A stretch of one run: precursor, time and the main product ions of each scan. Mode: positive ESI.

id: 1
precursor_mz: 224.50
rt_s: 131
mz_values: [80.948, 82.946, 90.977, 129.070, 135.003, 141.041, 145.101, 149.026, 155.069, 157.098, 159.066, 169.037, 177.129, 191.022, 203.054, 204.055, 205.159, 207.176, 213.000, 215.019, 219.174, 220.182]
intensity_values: [30, 8, 11, 8, 29, 7, 7, 18, 7, 10, 10, 59, 7, 33, 100, 10, 47, 8, 12, 7, 10, 15]

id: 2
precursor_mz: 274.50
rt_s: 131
mz_values: [80.947, 82.944, 90.976, 96.921, 104.106, 135.002, 149.023, 150.026, 150.976, 162.049, 164.921, 191.041, 203.051, 205.087, 212.999, 234.981, 235.206, 250.957, 258.109, 262.128, 267.057, 270.961]
intensity_values: [19, 9, 4, 8, 4, 26, 100, 10, 6, 9, 4, 4, 21, 9, 38, 30, 4, 4, 9, 6, 4, 4]

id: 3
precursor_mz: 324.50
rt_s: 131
mz_values: [80.947, 82.944, 96.920, 135.002, 142.937, 150.976, 162.050, 164.922, 169.035, 191.039, 194.024, 197.924, 203.052, 207.030, 212.999, 234.981, 270.957, 272.954, 286.930, 292.936, 301.137, 302.971]
intensity_values: [22, 9, 6, 100, 6, 12, 13, 18, 29, 11, 7, 6, 38, 6, 21, 65, 22, 7, 11, 6, 6, 7]

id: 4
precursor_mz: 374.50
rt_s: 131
mz_values: [73.045, 80.946, 135.001, 149.021, 164.919, 191.035, 194.019, 196.865, 198.860, 203.051, 212.998, 234.979, 250.955, 266.998, 267.996, 270.962, 292.937, 355.067, 356.070, 357.066, 371.100, 372.097]
intensity_values: [22, 23, 86, 32, 25, 45, 30, 15, 17, 96, 45, 67, 24, 72, 20, 24, 18, 100, 50, 29, 56, 23]

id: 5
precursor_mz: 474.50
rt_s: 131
mz_values: [135.002, 147.065, 212.997, 221.086, 234.982, 250.955, 270.961, 272.955, 286.933, 292.943, 341.017, 342.019, 369.128, 403.011, 424.993, 429.095, 431.085, 445.123, 446.127, 447.122, 460.975, 462.151]
intensity_values: [45, 21, 23, 26, 100, 21, 61, 25, 21, 21, 72, 28, 25, 37, 69, 44, 22, 82, 45, 24, 37, 20]

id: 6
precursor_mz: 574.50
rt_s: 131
mz_values: [135.001, 191.039, 234.979, 250.953, 270.957, 292.940, 350.895, 352.897, 368.867, 376.913, 403.008, 404.956, 424.989, 446.972, 482.943, 504.931, 520.910, 522.908, 540.907, 542.915, 544.908, 556.889]
intensity_values: [31, 19, 100, 28, 28, 26, 55, 25, 22, 30, 64, 25, 33, 79, 19, 35, 31, 27, 49, 27, 20, 25]

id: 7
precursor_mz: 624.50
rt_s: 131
mz_values: [234.982, 270.960, 350.900, 355.069, 356.073, 403.011, 408.860, 424.987, 446.970, 462.945, 482.952, 504.933, 506.930, 540.905, 542.902, 556.876, 558.873, 562.898, 564.895, 610.181, 611.185, 612.174]
intensity_values: [42, 30, 34, 100, 35, 45, 29, 30, 93, 45, 34, 68, 30, 67, 38, 30, 29, 45, 34, 77, 54, 52]

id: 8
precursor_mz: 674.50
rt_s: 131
mz_values: [203.052, 219.024, 270.962, 350.898, 403.008, 404.956, 424.988, 446.972, 460.967, 462.947, 482.951, 504.931, 540.911, 562.882, 564.894, 578.876, 580.868, 598.885, 614.832, 616.846, 620.856, 622.844]
intensity_values: [47, 31, 31, 35, 34, 29, 35, 100, 29, 32, 29, 35, 35, 38, 28, 34, 35, 30, 42, 36, 30, 35]

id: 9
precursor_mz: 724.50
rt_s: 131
mz_values: [135.003, 203.053, 234.981, 404.954, 424.992, 446.976, 447.980, 462.947, 504.940, 520.903, 620.864, 622.849, 624.843, 638.825, 656.824, 657.825, 658.793, 662.840, 668.687, 674.802, 676.792, 678.806]
intensity_values: [33, 59, 37, 50, 33, 100, 46, 91, 84, 52, 33, 33, 34, 41, 41, 42, 33, 34, 36, 40, 36, 42]

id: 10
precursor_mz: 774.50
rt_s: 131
mz_values: [203.054, 446.976, 462.935, 562.893, 578.862, 608.569, 620.852, 622.854, 636.821, 674.808, 678.809, 680.801, 694.786, 696.769, 698.776, 702.644, 720.765, 722.792, 732.925, 736.626, 746.909, 758.215]
intensity_values: [71, 64, 50, 74, 59, 50, 65, 46, 58, 44, 63, 100, 53, 73, 51, 43, 65, 46, 50, 53, 42, 54]

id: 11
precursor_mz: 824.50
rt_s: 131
mz_values: [203.051, 562.887, 620.842, 622.856, 636.829, 638.814, 658.824, 678.808, 680.814, 694.778, 716.782, 718.778, 738.772, 740.769, 752.753, 754.731, 756.746, 758.729, 774.738, 786.861, 802.402, 814.383]
intensity_values: [98, 52, 64, 54, 85, 83, 70, 100, 82, 84, 55, 54, 92, 66, 70, 74, 72, 53, 59, 54, 54, 56]

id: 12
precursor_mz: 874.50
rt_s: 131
mz_values: [203.053, 562.889, 622.857, 680.806, 682.812, 694.776, 740.775, 742.758, 776.597, 778.763, 782.470, 792.719, 796.703, 810.684, 818.554, 820.550, 828.896, 832.690, 846.852, 850.648, 854.823, 872.634]
intensity_values: [61, 50, 35, 100, 58, 52, 43, 36, 49, 46, 48, 49, 38, 39, 45, 46, 46, 42, 47, 40, 41, 44]

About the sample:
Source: Homo sapiens
Mass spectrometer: TripleTOF 5600+
This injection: clinical group: NASH with hepatocellular carcinoma; material: serum; method: SWATH positive mode
Data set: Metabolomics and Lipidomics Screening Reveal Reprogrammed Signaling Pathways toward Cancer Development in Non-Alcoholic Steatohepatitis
